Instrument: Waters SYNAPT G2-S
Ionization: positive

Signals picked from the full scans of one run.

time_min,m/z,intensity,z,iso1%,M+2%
14.10,882.685,2.8e2,-,-,-
14.10,483.371,2.5e2,-,-,-
14.11,666.640,4.7e2,-,-,-
14.11,923.696,4.1e2,-,-,-
14.11,370.352,3.6e2,-,-,-
14.11,792.562,3.6e2,-,-,-
14.11,969.738,3.4e2,-,-,-
14.11,752.639,3.1e2,-,-,-
14.11,965.692,3.0e2,-,-,-
14.11,939.701,2.9e2,-,-,-
14.11,843.625,2.9e2,-,-,-
14.11,762.925,2.7e2,-,-,-
14.11,271.282,2.6e2,-,-,-
14.11,688.159,2.6e2,-,-,-
14.11,350.259,2.6e2,-,-,-
14.11,835.532,2.4e2,-,-,-
14.11,801.585,4.4e2,-,-,-
14.11,799.556,4.3e2,-,-,-
14.11,947.798,4.2e2,-,-,-
14.11,747.921,3.9e2,-,-,-
14.11,938.756,3.7e2,1,57,-
14.11,961.731,3.7e2,-,-,-
14.11,491.373,3.6e2,-,-,-
14.11,984.715,3.3e2,-,-,-
14.11,895.658,2.8e2,-,-,-
14.11,664.459,2.4e2,-,-,-
14.11,796.617,2.4e2,-,-,-
14.11,341.306,4.6e2,-,-,-
14.11,967.727,4.4e2,-,-,-
14.11,1158.802,4.3e2,-,-,-
14.11,686.553,3.9e2,1,69,-
14.11,955.673,3.2e2,-,-,-
14.11,675.520,2.6e2,-,-,-
14.12,393.307,5.0e2,-,-,-
14.12,187.145,3.9e2,-,-,-
14.12,758.911,3.8e2,-,-,-
14.12,981.701,3.6e2,-,-,-
14.12,590.487,3.5e2,-,-,-
14.12,889.581,3.1e2,-,-,-
14.12,167.033,3.1e2,-,-,-
14.12,814.601,2.9e2,-,-,-
14.12,983.715,2.9e2,-,-,-
14.12,393.299,5.7e2,-,-,-
14.12,701.528,5.4e2,1,42,-
14.12,186.076,4.2e2,-,-,-
14.12,586.591,3.8e2,-,-,-
14.12,973.693,3.7e2,-,-,-
14.12,912.750,3.5e2,-,-,-
14.12,1133.793,2.5e2,-,-,-
14.13,953.748,5.5e2,-,-,-
14.13,957.687,3.3e2,-,-,-
14.13,956.760,3.1e2,-,-,-
14.13,343.298,2.7e2,-,-,-
14.13,441.319,2.6e2,-,-,-
14.13,813.594,5.4e2,-,-,-
14.13,925.720,4.5e2,-,-,-
14.13,605.476,4.5e2,-,-,-
14.13,256.265,4.4e2,-,-,-
14.13,474.402,4.2e2,-,-,-
14.13,748.425,4.0e2,-,-,-
14.13,385.236,3.6e2,-,-,-
14.13,929.753,5.3e2,-,-,-
14.13,886.718,5.0e2,-,-,-
14.13,937.760,4.8e2,-,-,-
14.13,329.317,3.8e2,-,-,-
14.13,869.717,3.8e2,-,-,-
14.13,762.600,3.8e2,-,-,-
14.13,628.498,3.7e2,-,-,-
14.13,313.180,3.6e2,-,-,-
14.13,827.626,3.4e2,-,-,-
14.13,903.712,3.3e2,-,-,-
14.13,760.576,3.3e2,-,-,-
14.13,533.417,3.1e2,-,-,-
14.13,361.366,2.8e2,-,-,-
14.13,781.595,2.5e2,-,-,-
14.14,622.794,4.5e2,-,-,-
14.14,861.550,4.4e2,-,-,-
14.14,277.217,4.0e2,-,-,-
14.14,494.395,3.8e2,-,-,-
14.14,881.681,3.6e2,-,-,-
14.14,815.563,3.3e2,-,-,-
14.14,904.753,3.3e2,-,-,-
14.14,279.230,2.8e2,-,-,-
14.14,703.543,2.6e2,-,-,-
14.14,1132.799,4.8e2,-,-,-
14.14,377.199,4.8e2,-,-,-
14.14,549.488,4.7e2,-,-,-
14.14,923.688,4.6e2,-,-,-
14.14,884.704,4.1e2,-,-,-
14.14,399.327,2.7e2,-,-,-
14.16,124.965,4.4e2,-,-,-
14.16,631.490,3.9e2,-,-,-
14.16,773.617,3.1e2,-,-,-
14.16,870.719,2.5e2,-,-,-
14.16,630.553,4.4e2,-,-,-
14.16,570.458,4.2e2,-,-,-
14.16,512.416,4.2e2,-,-,-
14.16,841.624,3.9e2,-,-,-
14.16,901.712,3.7e2,-,-,-
14.16,783.585,3.3e2,-,-,-
14.16,847.580,3.3e2,-,-,-
14.16,862.552,3.1e2,-,-,-
14.16,799.556,3.0e2,-,-,-
14.16,819.598,2.5e2,-,-,-
14.17,313.275,5.0e2,-,-,-
14.17,338.343,4.6e2,-,-,-
14.17,256.264,4.3e2,-,-,-
14.17,815.603,3.7e2,-,-,-
14.17,969.713,3.4e2,-,-,-
14.17,632.634,3.0e2,-,-,-
14.17,888.725,2.9e2,-,-,-
14.17,853.655,2.6e2,-,-,-
14.17,970.730,2.3e2,-,-,-
14.17,794.683,5.7e2,-,-,-
14.17,639.494,4.4e2,-,-,-
14.17,584.474,3.9e2,-,-,-
14.17,1171.783,3.6e2,-,-,-
14.17,801.552,3.6e2,-,-,-
14.17,813.620,3.4e2,-,-,-
14.17,957.682,3.4e2,-,-,-
14.17,491.375,3.3e2,-,-,-
14.17,659.512,3.1e2,-,-,-
14.18,627.536,4.2e2,-,-,-
14.18,686.555,2.8e2,-,-,-
14.18,889.566,4.9e2,-,-,-
14.18,946.720,4.5e2,-,-,-
14.18,910.548,4.3e2,-,-,-
14.18,721.500,4.2e2,-,-,-
14.18,834.524,4.1e2,-,-,-
14.18,628.538,4.0e2,-,-,-
14.18,840.582,3.5e2,-,-,-
14.18,992.736,3.1e2,-,-,-
14.18,616.601,2.8e2,-,-,-
14.18,871.737,2.6e2,-,-,-
14.18,825.619,2.5e2,-,-,-
14.18,995.756,2.5e2,-,-,-
14.19,887.730,5.0e2,-,-,-
14.19,927.693,4.0e2,-,-,-
14.19,956.715,3.8e2,-,-,-
14.19,977.764,3.3e2,-,-,-
14.19,618.617,3.0e2,-,-,-
14.19,313.176,2.8e2,-,-,-
14.19,365.105,2.8e2,-,-,-
14.19,744.937,2.6e2,-,-,-
14.19,442.302,2.5e2,-,-,-
14.19,974.700,2.5e2,-,-,-
14.19,325.218,2.5e2,-,-,-
14.19,888.579,5.5e2,-,-,-
14.19,778.656,4.7e2,-,-,-
14.19,393.310,4.7e2,-,-,-
14.19,744.948,4.0e2,-,-,-
14.19,839.632,3.9e2,-,-,-
14.19,505.393,3.8e2,-,-,-
14.19,819.647,3.6e2,-,-,-
14.19,985.738,3.2e2,-,-,-
14.19,702.541,3.0e2,-,-,-
14.19,631.489,2.9e2,-,-,-
14.19,817.562,2.7e2,-,-,-
14.20,640.624,5.4e2,-,-,-
14.20,935.729,5.2e2,-,-,-
14.20,944.717,4.7e2,-,-,-
14.20,899.670,4.2e2,-,-,-
14.20,687.566,3.8e2,-,-,-
14.20,698.589,3.4e2,-,-,-
14.20,691.511,3.3e2,-,-,-
14.20,769.909,3.3e2,-,-,-
14.20,367.340,3.1e2,-,-,-
14.20,838.632,2.7e2,-,-,-
14.20,627.528,2.6e2,-,-,-
14.20,943.727,5.0e2,-,-,-
14.20,923.696,4.3e2,-,-,-
14.20,494.393,4.3e2,-,-,-
14.20,938.744,4.2e2,-,-,-
14.20,940.692,4.2e2,-,-,-
14.20,526.432,3.9e2,-,-,-
14.20,770.593,3.8e2,-,-,-
14.20,885.728,5.5e2,-,-,-
14.20,787.602,5.3e2,-,-,-
14.20,469.329,4.3e2,-,-,-
14.20,761.576,4.2e2,-,-,-
14.20,1157.805,4.2e2,-,-,-
14.20,647.346,3.7e2,-,-,-
14.20,970.720,3.2e2,-,-,-
14.20,393.306,3.0e2,-,-,-
14.20,658.512,2.6e2,-,-,-
14.20,343.231,2.6e2,-,-,-
14.20,795.615,2.5e2,-,-,-
14.20,938.679,2.4e2,-,-,-
14.20,853.729,2.4e2,-,-,-
14.20,775.572,2.3e2,-,-,-
14.21,827.637,4.4e2,-,-,-
14.21,626.370,4.4e2,-,-,-
14.21,967.720,4.3e2,-,-,-
14.21,773.557,4.3e2,-,-,-
14.21,788.587,3.5e2,-,-,-
14.21,747.571,3.3e2,-,-,-
14.22,614.490,5.2e2,-,-,-
14.22,313.274,4.6e2,-,-,-
14.22,140.003,4.3e2,-,-,-
14.22,903.726,3.6e2,-,-,-
